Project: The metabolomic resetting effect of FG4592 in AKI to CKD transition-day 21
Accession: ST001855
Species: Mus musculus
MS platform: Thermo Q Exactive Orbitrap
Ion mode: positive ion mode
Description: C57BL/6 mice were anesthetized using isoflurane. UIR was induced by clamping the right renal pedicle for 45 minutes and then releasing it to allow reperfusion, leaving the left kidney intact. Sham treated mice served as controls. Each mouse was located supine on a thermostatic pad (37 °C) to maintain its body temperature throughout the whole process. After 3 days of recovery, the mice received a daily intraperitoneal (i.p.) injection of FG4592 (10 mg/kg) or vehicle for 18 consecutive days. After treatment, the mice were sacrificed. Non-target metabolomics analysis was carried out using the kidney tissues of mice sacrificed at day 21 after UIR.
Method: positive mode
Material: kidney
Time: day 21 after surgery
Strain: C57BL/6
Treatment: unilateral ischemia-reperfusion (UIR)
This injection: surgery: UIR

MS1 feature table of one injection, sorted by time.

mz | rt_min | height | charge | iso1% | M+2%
749.5 | 13.63 | 3.0e5 | - | - | -
510.4 | 13.63 | 2.6e5 | - | - | -
236.6 | 13.63 | 2.5e5 | - | - | -
714.5 | 13.63 | 2.3e5 | - | - | -
571.9 | 13.63 | 2.3e5 | - | - | -
520.3 | 13.63 | 2.2e5 | - | - | -
211.1 | 13.63 | 2.2e5 | - | - | -
212.2 | 13.63 | 2.2e5 | - | - | -
457.3 | 13.63 | 1.8e5 | - | - | -
162.1 | 13.63 | 1.7e5 | - | - | -
188.1 | 13.63 | 1.6e5 | - | - | -
132.1 | 13.65 | 1.8e6 | - | - | -
104.1 | 13.65 | 1.8e6 | - | - | -
182.0 | 13.65 | 1.2e6 | - | - | -
551.5 | 13.65 | 6.4e5 | 1 | 46 | -
538.4 | 13.65 | 4.3e5 | - | - | -
194.1 | 13.65 | 3.7e5 | - | - | -
373.3 | 13.65 | 3.4e5 | - | - | -
573.5 | 13.65 | 3.3e5 | - | - | -
301.2 | 13.65 | 3.3e5 | - | - | -
254.6 | 13.65 | 2.4e5 | - | - | -
761.6 | 13.65 | 2.3e5 | - | - | -
785.7 | 13.65 | 2.2e5 | - | - | -
122.1 | 13.65 | 1.9e5 | - | - | -
277.2 | 13.65 | 1.7e5 | - | - | -
142.0 | 13.68 | 2.1e6 | - | - | -
342.4 | 13.68 | 1.6e6 | 1 | 29 | -
90.5 | 13.68 | 8.8e5 | - | - | -
477.4 | 13.68 | 5.5e5 | 1 | 25 | -
182.0 | 13.68 | 4.3e5 | - | - | -
341.3 | 13.68 | 4.0e5 | - | - | -
674.5 | 13.68 | 2.5e5 | - | - | -
153.1 | 13.68 | 1.7e5 | - | - | -
137.0 | 13.70 | 1.2e6 | - | - | -
198.2 | 13.70 | 4.7e5 | - | - | -
786.6 | 13.70 | 4.3e5 | - | - | -
578.5 | 13.70 | 3.1e5 | - | - | -
723.5 | 13.70 | 2.8e5 | - | - | -
354.9 | 13.70 | 2.6e5 | - | - | -
152.1 | 13.70 | 2.3e5 | - | - | -
